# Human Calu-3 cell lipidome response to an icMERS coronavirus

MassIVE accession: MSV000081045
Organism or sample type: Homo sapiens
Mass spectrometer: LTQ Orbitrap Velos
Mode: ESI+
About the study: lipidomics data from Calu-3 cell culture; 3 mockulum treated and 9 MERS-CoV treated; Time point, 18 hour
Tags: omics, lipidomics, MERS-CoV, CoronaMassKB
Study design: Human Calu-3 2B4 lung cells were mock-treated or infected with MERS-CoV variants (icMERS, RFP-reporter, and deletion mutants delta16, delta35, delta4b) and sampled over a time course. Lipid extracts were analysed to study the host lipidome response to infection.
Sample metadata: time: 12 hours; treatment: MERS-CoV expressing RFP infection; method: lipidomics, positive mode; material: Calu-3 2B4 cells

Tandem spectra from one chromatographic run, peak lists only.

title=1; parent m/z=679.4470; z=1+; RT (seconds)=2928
Ion m/z  relative abundance
184.0733  67
185.0770  9
383.1407  3
439.2029  21
455.1976  9
493.2502  8
495.2653  30
511.2605  100
549.3132  7
551.3279  10
567.3232  66
605.3768  6
623.3858  14
661.4385  3

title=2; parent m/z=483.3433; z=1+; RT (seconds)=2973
Ion m/z  relative abundance
171.0053  2
189.0163  1
253.2636  2
254.2482  11
255.2513  13
256.2543  1
271.2741  1
272.2769  2
329.1720  6
343.1870  5
483.3435  100

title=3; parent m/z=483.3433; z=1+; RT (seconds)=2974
Ion m/z  relative abundance
171.0470  3
216.0405  2
253.2905  36
254.2947  60
255.2700  12
272.3119  17
329.2340  18
330.1110  3
343.2968  11
425.3459  2
464.5612  16
465.5042  100
466.5615  15
474.7685  8

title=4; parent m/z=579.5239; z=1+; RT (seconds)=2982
Ion m/z  relative abundance
123.0668  11
135.0510  15
137.1066  13
149.0724  12
238.1787  13
239.1599  52
240.1738  49
247.1785  26
248.1880  19
265.1858  96
266.1847  100
267.1957  18
321.2646  36
322.2191  45
323.3318  20
504.5688  39
505.5681  11
561.5991  15

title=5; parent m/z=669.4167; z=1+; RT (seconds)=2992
Ion m/z  relative abundance
250.2716  36
264.3244  4
295.3242  5
347.3059  4
431.3731  4
476.7890  9
487.9581  8
488.6813  31
489.6663  58
491.6574  7
506.5176  16
524.4684  4
593.6576  7
611.5313  100
636.4501  5
650.5659  5
651.6513  12
652.6523  7

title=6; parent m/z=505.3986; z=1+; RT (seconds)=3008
Ion m/z  relative abundance
137.0052  4
161.1179  3
266.1944  6
361.4303  4
365.3740  3
395.4456  3
431.3719  6
433.4177  8
445.5414  8
447.4011  8
448.4406  5
449.4438  4
455.4605  5
463.4670  5
487.5674  100
488.4644  25
489.4679  4
497.4301  8

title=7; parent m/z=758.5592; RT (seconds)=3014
Ion m/z  relative abundance
184.0063  100
184.9929  23
185.9985  11
604.6657  4
699.7157  4
740.7233  2

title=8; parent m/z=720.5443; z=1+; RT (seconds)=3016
Ion m/z  relative abundance
184.0030  100
184.9949  25
186.0101  9
359.3096  4
362.2463  12
535.6500  2
558.6394  2
702.6743  4

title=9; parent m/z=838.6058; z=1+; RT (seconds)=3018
Ion m/z  relative abundance
627.5581  28
639.6876  3
651.6011  11
652.6491  13
653.5751  100
697.6541  9
780.5576  10
820.7056  9

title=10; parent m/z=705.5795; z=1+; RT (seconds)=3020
Ion m/z  relative abundance
183.9622  100
184.9647  24
185.9672  8
686.5654  5
687.6651  10

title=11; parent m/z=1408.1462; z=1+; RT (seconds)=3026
Ion m/z  relative abundance
685.6602  3
686.6807  3
703.7308  88
704.6498  100
705.6285  19
717.6782  3
718.6769  4
886.7351  52
887.6852  73
888.6532  17

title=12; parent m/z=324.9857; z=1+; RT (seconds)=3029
Ion m/z  relative abundance
113.1194  4
125.1068  4
151.1249  3
215.2117  5
235.2314  4
239.2906  6
241.2446  3
247.2874  8
251.2534  3
253.2563  5
265.2604  15
267.3338  6
268.3308  3
271.2561  16
293.2988  7
307.3702  100
308.3430  3
324.9816  33

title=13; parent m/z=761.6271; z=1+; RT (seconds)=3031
Ion m/z  relative abundance
95.0851  3
109.1005  2
184.0732  100
185.0769  12
186.0781  3
341.3034  3
577.5181  47

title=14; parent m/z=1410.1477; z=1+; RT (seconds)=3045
Ion m/z  relative abundance
367.1809  2
687.6802  3
703.6748  48
704.6923  94
705.6853  100
706.6604  56
707.6378  11
718.7463  6
719.7771  5
886.7847  11
887.7339  49
888.7448  76
889.7504  61
890.7339  15

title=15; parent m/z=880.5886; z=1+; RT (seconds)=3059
Ion m/z  relative abundance
184.0549  16
227.1007  6
228.2146  10
309.3344  9
552.7360  6
556.6183  100
579.7988  8
697.7217  9
718.6054  26
738.8083  6
793.5314  97
794.4838  11
798.6924  5
820.6421  12
821.7462  44
822.7017  6
862.5203  11
871.2057  6

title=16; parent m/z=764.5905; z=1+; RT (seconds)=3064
Ion m/z  relative abundance
184.0453  13
577.6358  4
578.7582  5
579.6620  23
623.5736  88
666.6177  11
705.7252  2
706.6522  100

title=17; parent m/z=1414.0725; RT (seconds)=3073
Ion m/z  relative abundance
706.7633  99
707.6643  100
708.6245  19
720.7159  13
721.7018  14
722.7479  3
889.6974  5
890.7384  7
1354.1837  4

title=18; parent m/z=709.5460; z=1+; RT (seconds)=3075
Ion m/z  relative abundance
124.9997  3
184.0733  100
185.0769  34
186.0776  25
187.0813  2

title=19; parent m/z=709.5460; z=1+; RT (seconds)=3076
Ion m/z  relative abundance
184.0125  100
185.0051  36
186.0105  22
186.9952  2

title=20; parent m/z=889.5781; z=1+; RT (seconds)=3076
Ion m/z  relative abundance
168.1454  4
184.0732  100
208.0739  4
243.0222  4
271.2428  8
289.2519  19
317.0643  5
331.8946  5
341.3055  7
345.2788  18
629.5495  17

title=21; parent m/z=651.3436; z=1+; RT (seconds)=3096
Ion m/z  relative abundance
295.3018  100
322.0716  48
341.3468  8
632.5092  7
633.7031  25
634.4189  80

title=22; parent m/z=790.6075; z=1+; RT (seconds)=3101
Ion m/z  relative abundance
184.0022  44
185.0105  3
603.6836  6
604.6912  9
605.6385  70
649.5923  61
692.6040  10
730.6643  6
731.6461  7
732.6473  100
772.6840  9

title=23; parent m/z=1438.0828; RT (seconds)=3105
Ion m/z  relative abundance
706.6013  91
720.6571  13
732.6337  100
746.6178  13
889.6598  5
915.7069  6
1379.0901  5

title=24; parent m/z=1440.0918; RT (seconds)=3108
Ion m/z  relative abundance
706.6647  84
707.6306  88
708.6300  14
720.6478  11
721.7244  12
722.6768  2
732.6729  83
733.6279  100
734.6051  19
746.6584  12
747.6518  14
748.6953  3
889.6713  4
890.6809  6
915.7086  4
916.6962  7
1380.1073  8
1381.1019  3

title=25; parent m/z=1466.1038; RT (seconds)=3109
Ion m/z  relative abundance
732.7530  84
733.6173  100
734.5714  22
746.6812  11
747.6595  14
748.6483  4
915.6708  4
916.7142  6
1406.0654  4
1407.1163  2

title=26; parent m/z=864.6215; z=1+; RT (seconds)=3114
Ion m/z  relative abundance
522.6989  11
540.6091  100
541.2208  4
653.7107  8
679.7056  7
702.7022  12
806.1127  4
806.7800  18
846.7703  4

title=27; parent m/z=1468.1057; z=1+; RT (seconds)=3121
Ion m/z  relative abundance
112.0680  2
124.9995  7
125.1027  3
129.8720  2
132.1101  2
184.0731  100
185.0768  23
186.0773  10
292.2433  2
330.9989  2
608.1526  2
734.5583  3
743.8225  2
783.1106  3
785.4578  2
902.6416  3
997.3350  3
1068.0883  3

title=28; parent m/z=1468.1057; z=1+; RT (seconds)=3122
Ion m/z  relative abundance
732.6882  34
733.6821  89
734.6736  100
735.6640  69
736.7139  27
746.7524  6
747.7224  14
748.7089  17
749.7776  8
750.6898  2
819.9395  2
858.7281  2
916.7385  2
917.7919  7
918.7999  8
1408.3081  5
1409.2349  9

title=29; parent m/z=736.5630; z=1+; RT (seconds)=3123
Ion m/z  relative abundance
184.0732  100
185.0768  32
186.0775  34
187.0810  8

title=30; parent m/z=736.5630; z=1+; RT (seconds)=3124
Ion m/z  relative abundance
183.9848  100
184.9928  34
186.0191  36
187.0721  7
677.6212  5

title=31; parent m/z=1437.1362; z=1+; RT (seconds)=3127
Ion m/z  relative abundance
704.9050  4
705.7060  60
719.7414  3
732.6741  100
733.6276  3
746.6890  9
888.7998  2
915.7026  91
916.7189  3

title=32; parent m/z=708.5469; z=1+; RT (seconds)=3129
Ion m/z  relative abundance
183.9812  100
184.9512  29
185.9603  12
689.7267  3
690.6741  2

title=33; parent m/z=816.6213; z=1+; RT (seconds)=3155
Ion m/z  relative abundance
184.0332  46
603.6598  2
605.6204  5
617.5804  2
629.5352  22
630.6364  19
631.6102  100
633.7125  3
662.6404  4
675.6076  5
679.7443  2
718.5457  10
756.7419  3
757.5424  19
758.6616  53
781.6437  2
798.8123  6
799.6915  5

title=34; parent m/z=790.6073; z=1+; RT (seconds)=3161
Ion m/z  relative abundance
183.9679  50
524.3942  5
591.6251  11
604.6443  3
605.6333  32
649.6922  6
692.5541  9
732.6217  100

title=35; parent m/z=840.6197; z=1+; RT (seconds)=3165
Ion m/z  relative abundance
629.7322  6
641.5320  4
653.7968  6
654.7010  15
655.6146  100
657.2148  3
699.5657  8
781.4582  15
782.6288  89
822.7175  4

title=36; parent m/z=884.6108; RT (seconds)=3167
Ion m/z  relative abundance
280.9303  14
387.4255  18
621.6055  32
627.7870  16
628.4640  21
685.7551  18
689.6117  18
690.5081  17
700.6512  16
733.9801  18
793.5706  20
820.7795  14
824.6106  100
825.6716  32
849.7835  19
866.6844  50
867.8222  17
868.9503  20

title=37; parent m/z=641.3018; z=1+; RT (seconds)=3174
Ion m/z  relative abundance
249.2923  4
267.1882  67
339.9977  27
621.8220  2
623.1483  9
624.2396  100

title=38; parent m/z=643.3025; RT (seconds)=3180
Ion m/z  relative abundance
267.1901  35
268.3321  14
269.2202  20
303.2510  2
340.0352  12
340.9709  11
342.0449  19
587.5345  2
624.7666  10
625.7556  23
626.3956  100

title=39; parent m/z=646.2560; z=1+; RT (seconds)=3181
Ion m/z  relative abundance
159.1867  18
205.2022  16
265.0028  12
328.1640  16
364.3800  14
394.2824  12
461.4514  14
475.4427  23
555.8632  19
571.5886  13
583.8455  15
584.8061  18
609.6993  19
610.3967  14
614.6649  16
627.9628  100
628.9013  68
629.7891  23

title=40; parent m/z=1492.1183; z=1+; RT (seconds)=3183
Ion m/z  relative abundance
732.6313  69
733.6461  83
734.6445  26
746.6620  9
747.6840  12
748.7318  4
758.6406  70
759.6366  100
760.6314  32
772.6870  10
773.7487  14
774.7529  4
915.7693  3
916.7550  5
941.6974  3
942.7748  5
1432.2080  5
1433.1350  7

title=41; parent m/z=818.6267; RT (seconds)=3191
Ion m/z  relative abundance
184.0247  49
563.6818  5
605.7336  9
606.8073  13
607.6886  38
631.8976  5
632.6794  6
633.8166  100
635.7953  11
649.7512  20
720.7308  7
754.8542  7
758.5233  9
759.6913  58
760.7289  55
780.7037  5
781.5972  4
800.7407  9

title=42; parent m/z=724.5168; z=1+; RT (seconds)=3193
Ion m/z  relative abundance
184.0224  2
267.3245  3
359.2859  23
360.2829  36
361.2820  18
364.3100  88
365.2900  100
366.2719  43
599.5884  3
705.6246  18
706.6133  26

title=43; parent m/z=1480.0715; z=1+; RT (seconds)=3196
Ion m/z  relative abundance
720.6759  65
721.7245  84
722.7034  27
732.8834  3
734.8033  9
735.7804  12
736.8002  4
758.7168  69
759.6934  100
760.7097  39
772.7137  8
773.7811  14
774.9108  5
903.9689  3
942.7949  2
943.6720  2
1420.2687  3
1421.2440  6

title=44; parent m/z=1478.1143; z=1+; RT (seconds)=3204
Ion m/z  relative abundance
720.6479  82
732.6486  3
734.6008  11
746.7176  3
758.6542  100
772.7344  13
903.7290  5
941.7415  5
1419.1442  6

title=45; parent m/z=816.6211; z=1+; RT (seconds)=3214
Ion m/z  relative abundance
184.0822  11
605.6801  79
617.7393  6
629.7748  8
630.7819  15
631.6707  100
632.3874  3
675.6455  28
718.7179  16
756.8054  3
757.6136  26
758.7319  46
798.6790  5
799.7363  6

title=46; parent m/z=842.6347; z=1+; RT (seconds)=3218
Ion m/z  relative abundance
183.9902  92
556.4763  2
586.5023  3
631.7527  4
643.7789  4
655.7046  13
656.7194  25
657.6847  100
659.5976  4
701.6264  3
744.8484  2
782.7932  3
783.6083  20
784.7201  44
799.5998  2
824.7920  6

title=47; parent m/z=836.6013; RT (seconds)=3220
Ion m/z  relative abundance
184.0452  61
185.0024  17
186.0861  5
262.1426  3
651.6758  100
738.7390  2
749.7126  4
754.6536  4

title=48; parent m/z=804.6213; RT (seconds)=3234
Ion m/z  relative abundance
102.0548  3
146.9817  14
184.0732  100
198.0888  4
265.2523  3
599.5026  6
605.5497  48
621.4847  53
649.5188  23
744.5035  4
745.4777  23

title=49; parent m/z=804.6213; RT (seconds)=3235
Ion m/z  relative abundance
184.0636  5
605.6719  100
619.7269  3
621.6193  8
649.6422  35
744.6667  6
745.6406  40
746.7164  62
761.6767  2

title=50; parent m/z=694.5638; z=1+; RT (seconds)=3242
Ion m/z  relative abundance
184.0731  100
185.0767  27
186.0775  11

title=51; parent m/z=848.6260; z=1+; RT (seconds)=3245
Ion m/z  relative abundance
120.9659  13
124.0365  13
184.0730  62
185.0776  7
189.7764  5
222.0135  100
236.0309  7
276.3202  5
341.3050  10
366.3489  5
367.2769  5
512.7907  5
627.5334  21
649.5159  68
665.4425  19
682.8185  5
719.7174  4
747.4919  23

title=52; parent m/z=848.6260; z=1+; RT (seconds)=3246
Ion m/z  relative abundance
221.9169  19
390.4449  5
464.2712  6
564.3688  5
566.5510  10
627.6392  9
637.7490  6
649.5778  28
663.8104  35
665.5621  11
667.6151  4
747.5557  100
750.7301  7
788.7785  6
789.7533  8
790.6884  22
830.8439  11
831.6302  6

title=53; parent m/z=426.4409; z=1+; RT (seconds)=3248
Ion m/z  relative abundance
97.1097  13
111.0139  9
136.9629  16
160.0184  10
259.2284  22
279.1150  9
296.3531  9
301.3622  10
313.2593  10
338.3853  23
342.3485  8
349.2607  15
366.2852  30
367.9484  16
370.4009  19
390.4479  18
406.1984  10
409.4296  100

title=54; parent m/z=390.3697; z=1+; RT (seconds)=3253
Ion m/z  relative abundance
95.0856  7
180.7949  4
255.0809  5
292.2996  100
304.0747  5
343.1373  5
390.3714  43

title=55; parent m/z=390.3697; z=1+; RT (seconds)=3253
Ion m/z  relative abundance
137.0062  8
142.0830  12
166.0451  12
192.1896  14
207.2554  9
223.0988  10
235.0961  19
262.2264  14
279.3028  15
288.0937  14
291.1918  9
293.3263  61
306.3397  8
327.3981  12
348.3721  17
355.2058  9
372.3368  100
373.3132  49

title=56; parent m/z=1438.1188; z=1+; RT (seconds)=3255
Ion m/z  relative abundance
690.6193  5
691.7672  9
692.6565  100
706.6562  10
746.6710  82
747.6833  6
760.6689  16
875.7278  4
929.6991  11
1379.1621  6

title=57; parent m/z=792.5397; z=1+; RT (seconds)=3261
Ion m/z  relative abundance
184.0097  27
606.6595  6
607.6548  12
651.6149  100

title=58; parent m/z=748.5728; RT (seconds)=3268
Ion m/z  relative abundance
183.9999  100
185.0014  22
185.9692  6
266.2649  2
359.2787  2
364.2584  52
385.2936  21
390.3053  6
623.5826  4
624.5859  7
730.6063  12

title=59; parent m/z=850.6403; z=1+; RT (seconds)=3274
Ion m/z  relative abundance
222.0945  3
341.4193  3
651.6446  100
665.7576  5
667.4789  4
709.6212  4
749.6600  8
752.7159  5
768.6703  40
791.8417  6
792.7094  8
807.7456  4
832.7980  7
833.7061  4

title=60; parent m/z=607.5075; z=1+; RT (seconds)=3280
Ion m/z  relative abundance
135.0942  4
197.2037  2
199.1368  3
201.1848  3
237.2142  3
239.1639  2
261.3173  4
265.2645  4
266.2180  5
267.2508  3
277.2588  5
279.2432  100
291.3159  2
293.2910  3
309.2829  5
311.2252  3
551.4083  20
589.5692  13
